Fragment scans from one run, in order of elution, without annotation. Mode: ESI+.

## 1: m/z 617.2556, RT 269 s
95.052(9)
98.028(8)
131.065(9)
199.086(9)
335.094(18)
365.137(8)
407.188(9)
460.087(10)
540.831(9)
617.255(100)

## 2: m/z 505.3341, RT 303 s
107.046(15)
133.020(17)
184.984(14)
185.113(15)
248.972(15)
249.138(17)
261.106(34)
269.140(18)
307.155(17)
505.333(100)

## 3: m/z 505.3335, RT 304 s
123.080(13)
133.077(14)
183.067(13)
190.126(15)
215.157(13)
235.295(16)
261.113(20)
263.087(14)
391.203(15)
505.334(100)

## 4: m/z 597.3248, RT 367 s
125.096(11)
196.132(11)
205.121(15)
265.148(11)
384.735(11)
409.216(39)
410.222(36)
437.214(15)
438.233(12)
597.322(100)

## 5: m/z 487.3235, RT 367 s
237.088(14)
237.165(12)
385.246(14)
423.248(13)
428.285(12)
445.269(16)
446.292(14)
451.328(14)
484.733(13)
487.324(100)

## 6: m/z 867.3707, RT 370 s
311.248(6)
418.294(5)
437.194(10)
453.168(100)
453.236(8)
454.167(50)
454.281(6)
455.169(23)
456.169(9)
750.646(6)

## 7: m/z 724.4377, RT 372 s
114.925(8)
184.074(9)
267.158(8)
330.326(8)
362.097(8)
383.208(9)
437.193(100)
438.196(27)
473.049(9)
502.286(9)

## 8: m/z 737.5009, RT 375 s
122.861(13)
140.067(14)
157.131(15)
227.110(13)
437.194(45)
535.302(15)
623.256(13)
642.290(18)
643.290(14)
737.501(100)

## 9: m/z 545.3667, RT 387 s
149.069(12)
193.010(11)
241.164(15)
313.092(14)
335.189(12)
337.104(43)
368.777(12)
469.054(12)
503.321(16)
545.364(100)

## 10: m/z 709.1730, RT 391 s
72.907(8)
97.103(7)
171.077(7)
217.177(9)
337.103(100)
338.107(14)
395.065(10)
399.075(10)
403.035(8)
409.043(12)

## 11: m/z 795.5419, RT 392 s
79.053(12)
101.059(12)
127.081(13)
213.156(12)
337.107(17)
410.234(12)
485.070(11)
654.186(12)
760.332(11)
795.540(100)

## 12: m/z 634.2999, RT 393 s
270.133(17)
320.184(100)
320.302(18)
321.185(18)
327.111(18)
337.104(94)
339.109(18)
437.146(20)
448.250(24)
613.838(20)

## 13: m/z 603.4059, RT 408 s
107.089(8)
124.076(9)
168.093(16)
245.138(8)
257.006(8)
270.133(8)
347.191(8)
371.172(9)
437.176(8)
603.407(100)

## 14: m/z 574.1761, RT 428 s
124.080(14)
172.994(13)
232.107(15)
233.079(18)
247.209(15)
292.225(13)
316.199(12)
360.223(15)
371.228(13)
574.177(100)

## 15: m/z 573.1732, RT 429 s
94.076(9)
115.087(8)
123.077(7)
233.080(10)
236.141(8)
301.082(9)
363.184(11)
381.108(8)
530.283(7)
573.172(100)

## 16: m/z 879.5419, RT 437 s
73.944(8)
151.081(11)
354.111(8)
365.136(100)
366.139(34)
371.159(12)
436.128(8)
534.296(8)
537.401(22)
538.398(16)

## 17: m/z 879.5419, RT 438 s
252.128(11)
283.015(12)
315.287(11)
365.137(100)
366.140(53)
537.300(11)
537.392(34)
538.392(18)
539.404(14)
637.189(11)

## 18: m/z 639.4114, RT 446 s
164.930(14)
184.075(22)
192.041(13)
273.121(12)
302.138(12)
361.144(13)
363.259(12)
389.134(14)
549.375(12)
639.406(100)

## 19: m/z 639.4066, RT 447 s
81.072(12)
146.097(13)
201.110(12)
251.172(12)
273.147(11)
293.068(13)
301.146(12)
302.145(14)
330.189(11)
639.411(100)

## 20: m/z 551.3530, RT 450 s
144.037(14)
149.023(14)
215.101(13)
225.074(13)
254.034(14)
295.045(12)
301.144(13)
491.284(15)
519.829(14)
551.353(100)

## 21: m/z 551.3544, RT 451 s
89.064(13)
177.112(10)
215.090(12)
284.112(12)
324.137(14)
373.065(12)
409.236(12)
444.118(12)
537.285(11)
551.355(100)

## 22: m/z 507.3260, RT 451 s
89.065(13)
109.102(13)
173.022(12)
173.077(12)
206.045(11)
207.047(15)
208.067(16)
389.274(12)
421.240(11)
507.329(100)

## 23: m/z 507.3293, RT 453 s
85.102(10)
149.135(10)
155.071(11)
181.084(10)
225.830(10)
233.082(10)
243.124(17)
304.118(10)
364.271(10)
507.328(100)

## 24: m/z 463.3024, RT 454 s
98.030(10)
107.087(10)
167.010(11)
169.084(9)
255.167(10)
278.927(10)
283.186(9)
334.189(10)
440.786(9)
463.307(100)

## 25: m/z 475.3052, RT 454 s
133.083(15)
166.086(16)
209.078(15)
227.044(15)
296.190(16)
301.141(25)
349.231(15)
412.234(16)
455.930(19)
475.299(100)

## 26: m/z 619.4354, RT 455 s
133.086(19)
139.130(13)
164.922(14)
165.055(15)
227.125(13)
293.225(16)
376.093(14)
450.193(13)
562.325(18)
619.438(100)

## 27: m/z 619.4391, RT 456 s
143.082(13)
185.076(14)
201.161(15)
271.261(16)
324.216(13)
341.948(15)
379.203(17)
387.219(17)
455.294(14)
619.438(100)

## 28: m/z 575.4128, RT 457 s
175.118(10)
191.073(13)
196.099(12)
214.095(12)
222.880(11)
259.075(13)
322.947(11)
395.232(12)
525.369(11)
575.413(100)

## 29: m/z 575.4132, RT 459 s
96.088(10)
147.081(10)
162.020(11)
163.072(10)
167.077(10)
225.156(10)
249.195(10)
276.912(10)
481.077(10)
575.412(100)

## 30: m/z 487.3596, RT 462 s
98.101(12)
127.936(10)
165.032(10)
221.120(8)
335.239(10)
347.272(8)
403.242(8)
441.253(9)
485.275(12)
487.360(100)

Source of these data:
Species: Mus musculus
Instrument: maXis
Run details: method: extraction ethanol-water (9:1); C18 positive ESI; extract: ethanol-water (9:1); health: healthy; genotype: specific pathogen free; sex: female
Data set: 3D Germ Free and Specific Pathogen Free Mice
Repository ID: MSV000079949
